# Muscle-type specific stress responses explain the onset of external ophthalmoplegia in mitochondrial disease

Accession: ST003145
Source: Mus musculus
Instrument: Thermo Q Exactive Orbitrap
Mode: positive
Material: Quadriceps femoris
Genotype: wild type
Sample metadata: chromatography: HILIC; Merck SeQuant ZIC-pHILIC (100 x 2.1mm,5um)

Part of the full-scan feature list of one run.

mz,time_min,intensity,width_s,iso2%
149.060,5.48,7.9e5,16,-
118.065,5.48,6.1e5,15,-
190.086,5.48,6.0e5,15,-
162.076,5.48,4.2e5,17,-
91.054,5.48,2.7e5,9,-
77.038,5.48,2.5e5,9,-
266.016,5.48,2.2e5,17,-
251.077,5.48,2.2e5,19,-
188.165,5.48,1.9e5,20,-
195.088,5.48,1.3e5,24,-
103.054,5.50,1.1e6,8,-
167.084,5.50,6.6e5,16,-
226.082,5.50,4.5e5,13,-
248.064,5.50,2.9e5,12,-
404.218,5.50,2.5e5,12,-
166.098,5.52,3.3e5,17,-
246.134,5.52,2.5e5,21,-
120.076,5.52,2.3e5,14,-
121.078,5.52,1.8e5,8,-
267.059,5.52,1.4e5,12,-
446.219,5.54,6.7e5,12,-
113.035,5.54,2.7e5,18,-
454.120,5.56,1.3e6,13,-
126.066,5.56,5.2e5,14,-
457.005,5.56,3.7e5,16,-
478.146,5.56,2.3e5,11,-
368.106,5.56,2.2e5,13,-
560.083,5.56,1.8e5,9,-
193.134,5.56,1.8e5,23,-
120.086,5.56,1.4e5,11,-
311.023,5.58,2.2e6,16,-
476.102,5.58,7.0e5,12,-
302.160,5.58,1.6e5,13,-
445.222,5.58,1.6e5,12,-
251.129,5.58,1.4e5,19,-
166.092,5.60,8.2e5,19,-
245.077,5.60,4.5e5,15,-
304.126,5.60,3.4e5,12,-
351.041,5.60,3.4e5,15,-
301.140,5.60,2.4e5,22,-
297.170,5.60,2.1e5,15,-
188.128,5.60,1.9e5,22,-
263.130,5.60,1.7e5,19,-
281.140,5.62,1.3e6,16,-
298.167,5.62,8.4e5,15,-
243.117,5.62,4.3e5,26,-
395.005,5.62,4.1e5,16,-
250.051,5.62,4.0e5,15,-
311.169,5.62,3.9e5,18,-
280.144,5.62,3.8e5,15,-
216.067,5.62,3.4e5,15,-
187.069,5.62,2.0e5,14,-
112.076,5.62,1.4e5,12,-
303.122,5.66,2.8e6,13,-
373.023,5.66,6.8e5,18,-
252.125,5.66,5.1e5,23,-
329.033,5.66,4.2e5,15,-
253.227,5.66,1.6e5,23,-
200.089,5.66,1.4e5,16,-
291.056,5.66,1.4e5,11,-
119.070,5.68,2.5e6,16,-
154.107,5.68,1.6e6,15,6
71.049,5.68,7.1e5,12,-
261.121,5.68,3.4e5,23,-
72.081,5.68,3.1e5,14,-
305.015,5.68,2.2e5,16,-
89.060,5.68,2.1e5,7,-
89.071,5.68,1.4e5,22,-
257.080,5.68,1.4e5,16,-
128.071,5.68,1.3e5,13,-
141.066,5.69,1.2e6,16,-
254.141,5.69,9.0e5,13,-
101.060,5.69,8.2e5,16,-
227.139,5.69,8.0e5,45,-
302.126,5.69,7.4e5,14,-
160.097,5.69,7.0e5,15,-
259.096,5.69,6.7e5,14,-
139.098,5.69,6.4e5,18,-
201.052,5.69,5.1e5,33,-
237.114,5.69,5.1e5,12,-
194.118,5.69,3.8e5,51,-
223.034,5.69,3.0e5,30,-
181.045,5.69,2.1e5,13,-
258.100,5.69,1.9e5,15,-
253.144,5.69,1.8e5,18,-
212.033,5.69,1.6e5,28,-
265.027,5.69,1.5e5,15,-
128.949,5.69,1.5e5,7,-
186.093,5.69,1.5e5,18,-
299.170,5.69,1.4e5,12,-
326.997,5.69,1.3e5,15,-
295.136,5.71,2.8e5,11,-
98.096,5.71,1.4e5,14,-
123.055,5.73,2.8e6,38,-
146.081,5.73,1.8e5,21,-
128.949,5.73,1.4e5,21,-
210.114,5.73,1.3e5,13,-
187.058,5.75,4.7e5,15,-
200.237,5.75,2.3e5,26,-
135.003,5.77,2.7e5,33,-
208.099,5.77,1.4e5,15,-
165.076,5.79,4.0e5,15,-
184.920,5.85,5.1e5,20,-
200.128,5.85,3.8e5,36,-
245.016,5.85,2.0e5,30,-
256.059,5.85,1.7e5,9,-
290.884,5.85,1.6e5,17,-
59.061,5.87,9.2e5,71,-
250.892,5.87,3.2e5,19,-
191.085,5.87,1.6e5,12,-
156.985,5.89,3.9e5,15,-
165.095,5.89,1.8e5,29,-
198.185,5.89,1.6e5,40,-
72.081,5.91,3.0e5,8,-
240.142,5.91,1.7e5,33,-
328.223,5.93,2.5e6,31,-
137.040,5.93,1.7e6,6,-
137.037,5.93,8.3e5,15,-
88.076,5.93,7.8e5,13,-
119.035,5.93,4.9e5,6,-
327.008,5.93,1.8e5,36,-
372.187,5.95,3.1e5,14,-
144.138,5.95,2.5e5,10,-
242.984,5.95,1.9e5,7,-
370.956,5.95,1.4e5,8,-
264.992,5.97,5.1e5,17,-
250.105,5.97,3.2e5,12,-
308.956,5.97,2.6e5,8,-
168.066,5.97,2.4e5,14,-
240.109,5.99,1.2e6,10,-
74.071,5.99,5.3e5,35,-
348.974,5.99,4.5e5,14,-
265.129,5.99,4.0e5,8,-
229.064,5.99,3.9e5,13,-
137.034,5.99,3.3e5,16,-
116.107,5.99,3.2e5,14,-
220.950,5.99,2.9e5,14,-
219.098,5.99,2.2e5,8,-
232.129,5.99,2.0e5,9,-
124.087,5.99,1.8e5,16,-
118.086,6.01,2.9e6,89,-
137.088,6.01,1.2e6,9,-
286.974,6.01,9.1e5,12,-
221.002,6.01,6.1e5,13,-
329.227,6.01,5.0e5,24,-
201.123,6.01,3.4e5,15,-
310.176,6.01,3.0e5,52,-
84.064,6.01,2.7e5,23,-
136.038,6.01,1.9e5,8,-
243.010,6.01,1.9e5,20,-
215.139,6.03,2.5e6,7,-
82.053,6.03,2.0e6,27,-
131.045,6.03,1.7e6,6,-
182.104,6.03,1.5e6,13,-
275.171,6.03,1.3e6,7,-
154.072,6.03,9.1e5,10,-
172.133,6.03,9.0e5,7,-
339.030,6.03,8.9e5,12,-
85.028,6.03,7.8e5,10,-
178.072,6.03,7.0e5,12,-
88.039,6.03,6.7e5,7,-
218.966,6.03,6.5e5,20,-
310.132,6.03,4.7e5,6,-
207.035,6.03,3.2e5,5,-
267.120,6.03,3.2e5,5,-
182.007,6.03,3.0e5,14,-
332.113,6.03,2.9e5,5,-
126.055,6.03,2.5e5,16,-
201.058,6.03,2.2e5,13,-
160.062,6.03,2.2e5,10,-
244.111,6.03,1.5e5,12,-
317.048,6.04,1.6e6,12,-
269.124,6.04,1.4e6,6,-
119.035,6.04,9.8e5,9,-
190.107,6.04,8.7e5,17,-
161.092,6.04,8.2e5,8,-
311.040,6.04,7.5e5,13,-
185.053,6.04,6.9e5,6,-
217.118,6.04,6.8e5,7,-
206.102,6.04,6.1e5,8,-
364.136,6.04,5.4e5,7,-
213.123,6.04,4.6e5,9,-
130.050,6.04,4.2e5,8,-
197.128,6.04,3.9e5,5,-
59.073,6.04,3.5e5,17,-
274.081,6.04,3.1e5,7,-
296.063,6.04,2.9e5,10,-
148.097,6.04,2.8e5,14,-
276.101,6.04,2.6e5,15,-
165.013,6.04,2.2e5,8,-
84.081,6.04,2.0e5,14,-
95.024,6.04,1.7e5,16,-
91.687,6.04,1.7e5,15,-
60.081,6.04,1.5e5,17,-
112.087,6.04,1.3e5,30,-
187.108,6.06,1.7e6,8,-
228.098,6.06,1.1e6,9,-
55.029,6.06,3.2e5,9,-
174.996,6.06,2.1e5,10,-
159.036,6.06,2.0e5,6,-
